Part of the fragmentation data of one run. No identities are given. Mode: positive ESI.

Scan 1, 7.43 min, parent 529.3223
139.111 18
267.174 10
277.159 6
295.169 100
296.172 21
297.173 3
313.179 5
355.188 6

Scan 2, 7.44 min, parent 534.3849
173.095 5
175.075 11
207.117 6
211.112 8
225.128 12
227.105 6
231.104 10
237.127 10
239.108 8
239.145 6
249.163 6
253.123 6
255.136 7
265.158 7
267.175 29
277.159 16
283.168 10
285.186 12
295.169 100
296.171 20
313.179 73
314.183 13

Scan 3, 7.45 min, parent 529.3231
139.111 15
267.176 11
277.160 5
295.169 100
296.173 17
313.179 6
355.189 6

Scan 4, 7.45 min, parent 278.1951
80.949 6
84.079 8
91.055 22
92.045 4
105.071 30
106.069 5
115.075 3
117.068 40
129.070 6
149.024 73
155.088 15
178.076 4
179.087 3
191.083 22
192.090 10
193.103 5
205.097 4
218.104 6
233.133 100
234.137 12
251.185 4

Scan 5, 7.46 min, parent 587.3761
123.112 8
133.954 10
146.058 12
153.140 11
161.103 12
181.088 9
197.147 9
249.162 9
253.160 8
295.168 100
298.162 19
313.176 33
327.125 12
333.288 9
335.178 17
339.173 16
340.177 14
355.194 15
375.010 9
410.239 9
545.977 12
585.368 11

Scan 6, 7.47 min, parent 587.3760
123.048 14
138.104 15
149.127 14
153.088 16
153.122 24
197.130 19
199.114 14
211.107 13
249.165 14
250.172 28
253.128 25
267.177 16
277.160 25
293.149 14
295.167 100
296.174 37
311.166 32
313.176 42
321.230 14
339.183 21
527.985 17
587.372 69

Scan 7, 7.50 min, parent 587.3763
102.069 16
111.076 14
139.112 20
163.842 14
182.100 13
221.086 22
240.108 12
253.115 15
265.159 15
295.166 100
296.172 29
311.164 13
313.183 31
337.186 14
339.179 35
344.337 12
355.193 15
381.059 14
381.215 13
452.280 15
526.308 19
529.868 12

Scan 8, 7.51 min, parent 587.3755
134.104 9
143.077 12
153.128 12
179.092 9
189.092 11
198.994 9
209.128 10
221.189 11
222.890 9
249.157 14
267.174 19
282.767 11
288.100 10
293.151 12
295.172 100
296.159 12
314.184 17
339.177 38
367.355 13
376.213 9
390.897 11
446.242 10

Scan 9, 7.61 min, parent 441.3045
83.084 3
109.102 4
147.081 5
209.136 4
211.114 3
215.109 4
223.113 3
237.129 4
251.180 5
255.144 5
255.169 4
269.191 43
269.243 4
270.193 9
279.173 24
280.176 8
297.184 100
298.187 20
439.203 8

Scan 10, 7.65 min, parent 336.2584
224.130 11
225.131 2
336.254 100

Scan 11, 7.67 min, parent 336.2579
224.130 11
225.131 1
336.253 100

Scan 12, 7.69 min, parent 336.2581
224.129 11
225.136 1
336.253 100

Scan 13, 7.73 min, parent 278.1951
91.058 9
105.070 27
106.072 4
117.070 14
149.023 81
150.025 5
155.087 10
178.078 4
179.086 6
191.086 27
205.100 8
218.104 6
219.117 4
233.132 100
234.137 10

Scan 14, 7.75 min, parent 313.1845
123.081 5
163.115 2
171.082 3
187.115 3
191.109 3
195.117 4
197.133 5
207.119 6
209.134 4
211.110 3
213.132 4
217.121 3
225.128 5
239.176 3
249.165 4
253.126 3
267.174 7
277.159 4
285.183 4
295.170 17
296.169 3
313.180 100

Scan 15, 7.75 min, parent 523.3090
295.166 2
335.158 6
353.172 46
354.177 12
355.188 2
483.383 2
523.302 100

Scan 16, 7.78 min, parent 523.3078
107.049 2
149.098 2
267.174 1
295.170 3
335.160 3
336.168 1
353.172 40
354.174 11
355.182 2
483.383 2
523.303 100

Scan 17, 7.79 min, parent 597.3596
107.051 27
149.098 17
159.081 17
199.110 17
207.116 15
235.113 17
247.149 18
249.164 16
265.162 15
267.144 15
267.175 25
277.161 33
293.154 69
294.159 17
295.168 100
296.170 22
311.164 57
312.166 26
313.182 47
329.179 17
353.169 23
539.336 31

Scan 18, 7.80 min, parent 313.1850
107.086 3
123.043 3
123.081 6
159.081 3
163.111 4
171.080 4
173.095 3
191.108 3
195.117 3
197.133 3
207.117 5
211.113 5
225.128 7
235.114 3
249.163 3
253.124 5
267.174 10
277.158 5
285.182 3
295.170 17
296.171 3
313.180 100

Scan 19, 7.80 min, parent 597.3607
107.050 30
149.097 31
150.098 12
159.118 10
161.098 23
171.083 15
189.093 10
227.106 16
265.157 17
266.160 13
267.173 30
268.177 12
277.154 11
278.188 10
293.154 35
294.157 11
295.168 100
296.169 11
311.165 28
312.164 10
313.180 39
539.325 12

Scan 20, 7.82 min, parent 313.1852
121.064 15
123.044 17
123.081 38
163.112 23
171.080 28
173.098 16
191.107 19
195.118 14
197.133 23
199.113 21
207.118 29
209.134 16
211.112 18
217.122 24
225.128 43
239.179 16
253.124 29
267.173 46
277.159 22
285.184 25
295.169 100
296.172 18

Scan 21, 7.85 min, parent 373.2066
123.045 6
123.081 8
135.079 3
149.097 6
171.115 6
177.091 4
189.126 7
191.146 5
199.112 11
217.122 38
218.125 7
225.129 5
253.123 8
267.174 11
277.161 6
295.168 34
296.172 9
313.179 100
314.181 22
355.189 9

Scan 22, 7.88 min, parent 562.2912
295.169 15
296.171 5
307.170 4
313.180 5
335.163 64
336.165 14
395.183 100
395.228 7
396.185 24
397.189 6
501.261 20
502.269 6

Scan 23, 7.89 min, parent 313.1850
121.065 3
123.044 4
123.080 7
163.113 4
171.080 5
183.117 3
191.108 4
197.132 3
199.114 4
207.117 6
209.133 3
211.113 5
217.123 4
225.128 7
249.163 4
253.122 4
267.175 8
277.159 5
285.184 4
295.169 18
296.175 3
313.180 100

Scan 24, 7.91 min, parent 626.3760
88.075 100
89.079 9
295.168 8
313.180 42
314.179 10
415.249 3
561.278 7

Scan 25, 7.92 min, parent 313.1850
123.044 21
123.081 43
163.111 25
171.082 19
173.096 18
183.117 18
191.107 22
197.133 20
199.113 18
207.117 35
209.133 15
211.112 24
217.124 26
225.128 41
239.179 16
249.163 16
253.123 28
267.174 47
277.160 21
285.184 26
295.169 100
296.172 22

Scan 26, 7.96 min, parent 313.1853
121.065 4
123.045 4
123.080 8
161.098 3
163.112 5
171.081 6
183.117 3
191.108 5
197.133 4
199.112 4
207.117 8
211.112 5
217.122 5
225.129 8
239.180 4
253.123 6
267.175 11
277.159 5
285.184 6
295.170 21
296.172 4
313.181 100

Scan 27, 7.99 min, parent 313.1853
121.065 19
123.045 23
123.081 39
133.102 15
163.112 23
171.081 27
171.117 16
173.096 16
191.107 22
199.113 21
207.117 31
211.113 25
217.123 23
225.127 37
235.112 20
239.181 15
253.122 35
267.175 57
277.159 25
285.186 27
295.169 100
296.172 22

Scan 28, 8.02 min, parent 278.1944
84.081 3
91.054 3
105.069 7
111.124 1
117.070 9
149.024 13
155.085 2
167.029 1
179.086 1
181.042 1
191.087 6
203.088 1
204.094 1
206.108 1
218.110 2
233.132 25
234.134 5
247.258 1
278.191 100

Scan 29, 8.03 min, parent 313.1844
121.064 3
123.079 5
163.112 3
171.079 3
191.109 4
197.133 3
207.119 6
209.134 3
211.110 4
217.126 5
225.129 9
235.113 4
239.178 4
249.164 4
253.122 8
267.174 9
271.137 3
277.159 4
285.186 4
295.168 16
296.174 4
313.180 100

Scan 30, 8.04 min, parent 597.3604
93.070 20
105.031 27
131.048 18
149.095 29
225.127 16
241.139 16
267.175 28
277.159 28
279.170 21
293.155 24
295.168 100
313.180 51
314.188 35
322.169 18
337.191 23
353.240 19
355.196 43
461.210 22
461.241 29
462.234 19
521.248 23
537.254 17

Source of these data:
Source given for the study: eudicotyledons
Acquired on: Maxis II q-TOF
Preparation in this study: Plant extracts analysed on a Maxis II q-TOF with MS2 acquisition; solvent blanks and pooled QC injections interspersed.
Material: stem
Dataset: Various plant parts
Accession: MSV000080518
